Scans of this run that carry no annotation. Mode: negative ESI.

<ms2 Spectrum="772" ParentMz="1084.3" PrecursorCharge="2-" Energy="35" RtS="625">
<mz>994.4 1002.9 1014.9 1989.0</mz>
<I>0.031 0.128 0.035 1.000</I>
</ms2>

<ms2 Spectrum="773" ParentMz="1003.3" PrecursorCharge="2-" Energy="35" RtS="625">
<mz>368.0 456.8 503.4 525.4 621.1 692.0 710.1 728.0 751.3 752.0 780.4 781.4 841.4 850.4 912.7 921.2 921.9 989.3 1034.3 1075.2 1077.0 1174.1 1177.5 1178.6 1195.3 1197.2 1399.6 1520.3 1681.4 1683.6 1826.4 1927.4 1938.9 1940.8 1986.4 1991.1</mz>
<I>0.098 0.118 0.117 0.109 0.155 0.193 0.131 0.107 0.295 0.102 0.093 0.250 0.350 0.149 0.790 0.323 1.000 0.135 0.338 0.108 0.106 0.107 0.115 0.249 0.402 0.114 0.099 0.230 0.154 0.140 0.096 0.757 0.112 0.156 0.161 0.137</I>
</ms2>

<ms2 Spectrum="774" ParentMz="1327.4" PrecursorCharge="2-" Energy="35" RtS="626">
<mz>457.0 707.3 709.0 710.4 751.0 780.6 871.2 889.0 913.4 1002.4 1023.8 1074.6 1075.4 1076.1 1083.7 1105.0 1152.4 1155.7 1156.4 1164.8 1236.5 1237.2 1239.6 1245.7 1246.3 1247.9 1276.8 1357.6 1399.6 1562.8 1663.4 1723.4 1724.2 1821.4 1886.2 1938.2</mz>
<I>0.269 0.137 0.352 0.458 0.198 0.150 0.170 0.159 0.136 0.171 0.195 0.256 0.285 0.115 0.112 0.509 0.151 0.481 0.400 1.000 0.459 0.524 0.271 0.984 0.869 0.106 0.168 0.127 0.184 0.129 0.226 0.217 0.462 0.157 0.188 0.597</I>
</ms2>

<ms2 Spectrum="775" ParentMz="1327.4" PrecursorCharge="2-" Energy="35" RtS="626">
<mz>566.2 709.9 730.1 796.3 841.2 871.4 873.5 893.3 943.3 1084.5 1105.0 1156.4 1165.0 1165.8 1174.1 1175.3 1237.2 1246.3 1247.0 1400.3 1424.9 1443.2 1498.8 1521.0 1522.0 1564.3 1683.5 1724.3 1844.7 1845.6 1886.5 1934.7 1951.1 1969.7 1972.6 1997.3</mz>
<I>0.120 0.125 0.129 0.099 0.114 0.123 0.101 0.080 0.153 0.114 0.133 0.308 0.090 0.108 0.066 0.201 0.351 1.000 0.290 0.142 0.098 0.086 0.107 0.112 0.100 0.061 0.135 0.076 0.086 0.114 0.165 0.139 0.095 0.083 0.077 0.120</I>
</ms2>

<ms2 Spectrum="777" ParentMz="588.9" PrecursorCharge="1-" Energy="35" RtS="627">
<mz>248.9 316.8 384.8 452.8 520.6</mz>
<I>0.036 0.216 0.130 1.000 0.432</I>
</ms2>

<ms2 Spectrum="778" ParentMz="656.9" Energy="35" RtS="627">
<mz>249.0 316.8 384.9 452.8 520.7 588.7</mz>
<I>0.032 0.056 0.233 0.195 1.000 0.396</I>
</ms2>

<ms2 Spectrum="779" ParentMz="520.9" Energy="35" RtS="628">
<mz>249.0 316.8 384.7 452.7</mz>
<I>0.116 0.147 1.000 0.445</I>
</ms2>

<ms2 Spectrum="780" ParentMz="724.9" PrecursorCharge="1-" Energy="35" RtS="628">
<mz>316.8 384.7 452.8 520.8 588.6 656.6</mz>
<I>0.055 0.050 0.345 0.225 1.000 0.210</I>
</ms2>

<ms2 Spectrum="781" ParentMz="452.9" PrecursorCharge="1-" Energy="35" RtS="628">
<mz>249.0 316.9 384.8</mz>
<I>0.105 1.000 0.348</I>
</ms2>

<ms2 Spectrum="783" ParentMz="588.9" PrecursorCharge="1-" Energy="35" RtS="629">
<mz>249.0 316.9 384.8 452.7 520.7</mz>
<I>0.033 0.234 0.136 1.000 0.454</I>
</ms2>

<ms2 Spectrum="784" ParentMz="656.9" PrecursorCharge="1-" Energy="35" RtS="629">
<mz>248.9 316.9 384.8 452.7 520.6 588.6</mz>
<I>0.025 0.051 0.245 0.209 1.000 0.445</I>
</ms2>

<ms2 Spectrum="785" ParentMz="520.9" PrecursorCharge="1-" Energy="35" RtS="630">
<mz>248.9 316.8 384.8 452.8</mz>
<I>0.112 0.159 1.000 0.463</I>
</ms2>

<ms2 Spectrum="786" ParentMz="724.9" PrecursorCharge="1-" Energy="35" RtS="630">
<mz>316.9 384.8 452.8 520.7 588.6 656.6</mz>
<I>0.068 0.057 0.351 0.225 1.000 0.238</I>
</ms2>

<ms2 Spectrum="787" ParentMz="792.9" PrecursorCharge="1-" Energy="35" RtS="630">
<mz>384.5 453.0 520.9 588.8 631.2 656.7 724.6</mz>
<I>0.058 0.047 0.862 0.536 0.043 1.000 0.135</I>
</ms2>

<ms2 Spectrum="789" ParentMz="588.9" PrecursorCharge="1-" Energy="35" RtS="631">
<mz>249.0 316.8 384.8 452.7 520.6</mz>
<I>0.037 0.205 0.124 1.000 0.410</I>
</ms2>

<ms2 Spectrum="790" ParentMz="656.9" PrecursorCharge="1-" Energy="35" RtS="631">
<mz>248.9 316.8 384.7 452.8 520.6 588.6</mz>
<I>0.022 0.031 0.252 0.221 1.000 0.416</I>
</ms2>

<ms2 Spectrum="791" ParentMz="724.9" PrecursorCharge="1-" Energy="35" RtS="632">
<mz>316.8 384.8 452.7 520.7 588.6 656.5</mz>
<I>0.059 0.056 0.349 0.231 1.000 0.247</I>
</ms2>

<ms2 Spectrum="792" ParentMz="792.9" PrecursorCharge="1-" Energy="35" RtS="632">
<mz>384.7 452.8 520.7 588.6 656.6 724.5</mz>
<I>0.088 0.096 0.470 0.392 1.000 0.313</I>
</ms2>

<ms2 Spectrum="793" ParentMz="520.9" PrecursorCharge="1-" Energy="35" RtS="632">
<mz>248.9 316.8 384.8 452.8</mz>
<I>0.123 0.151 1.000 0.442</I>
</ms2>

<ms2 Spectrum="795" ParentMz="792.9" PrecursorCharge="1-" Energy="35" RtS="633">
<mz>316.6 383.8 384.8 452.8 520.7 588.6 656.6 724.5</mz>
<I>0.034 0.020 0.099 0.027 0.469 0.420 1.000 0.272</I>
</ms2>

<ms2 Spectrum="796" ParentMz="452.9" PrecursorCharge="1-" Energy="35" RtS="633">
<mz>248.9 316.8 384.3 384.9</mz>
<I>0.110 1.000 0.042 0.296</I>
</ms2>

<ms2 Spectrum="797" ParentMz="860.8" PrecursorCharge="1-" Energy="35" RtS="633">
<mz>317.1 384.8 452.5 488.7 520.8 537.2 588.6 620.5 656.6 724.5 792.6</mz>
<I>0.241 0.046 0.311 0.057 0.195 0.203 0.717 0.153 0.276 1.000 0.613</I>
</ms2>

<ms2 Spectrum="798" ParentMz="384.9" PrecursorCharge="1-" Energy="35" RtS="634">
<mz>112.9 181.0 248.9 316.9</mz>
<I>0.042 0.043 0.944 1.000</I>
</ms2>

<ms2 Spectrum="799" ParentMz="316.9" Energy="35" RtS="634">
<mz>113.0 181.0 248.9</mz>
<I>0.064 0.157 1.000</I>
</ms2>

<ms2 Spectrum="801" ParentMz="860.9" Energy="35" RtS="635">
<mz>316.9 452.6 520.7 588.5 656.7 724.6 792.5</mz>
<I>0.060 0.121 0.150 0.956 0.293 1.000 0.088</I>
</ms2>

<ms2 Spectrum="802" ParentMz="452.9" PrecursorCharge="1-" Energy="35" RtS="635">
<mz>248.9 316.8 384.7</mz>
<I>0.115 1.000 0.344</I>
</ms2>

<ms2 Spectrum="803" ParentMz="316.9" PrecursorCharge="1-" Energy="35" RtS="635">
<mz>112.9 180.9 248.9</mz>
<I>0.042 0.159 1.000</I>
</ms2>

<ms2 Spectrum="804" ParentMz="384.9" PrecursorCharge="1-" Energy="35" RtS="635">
<mz>112.9 180.9 248.9 316.8</mz>
<I>0.045 0.033 1.000 0.930</I>
</ms2>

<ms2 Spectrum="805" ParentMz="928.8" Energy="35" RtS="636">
<mz>562.8 656.4 686.4 860.5 905.4 906.3</mz>
<I>0.487 1.000 0.151 0.911 0.349 0.277</I>
</ms2>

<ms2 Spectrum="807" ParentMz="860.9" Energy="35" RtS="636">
<mz>316.8 384.7 452.7 520.7 588.7 656.6 723.9 724.6 791.9 792.6</mz>
<I>0.051 0.044 0.204 0.139 0.545 0.254 0.099 1.000 0.021 0.353</I>
</ms2>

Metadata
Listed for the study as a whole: food metagenome, blank sample
Mass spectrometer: LTQ-FT (Thermo Fisher Scientific)
Run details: food: Bread; organism: food metagenome
Dataset: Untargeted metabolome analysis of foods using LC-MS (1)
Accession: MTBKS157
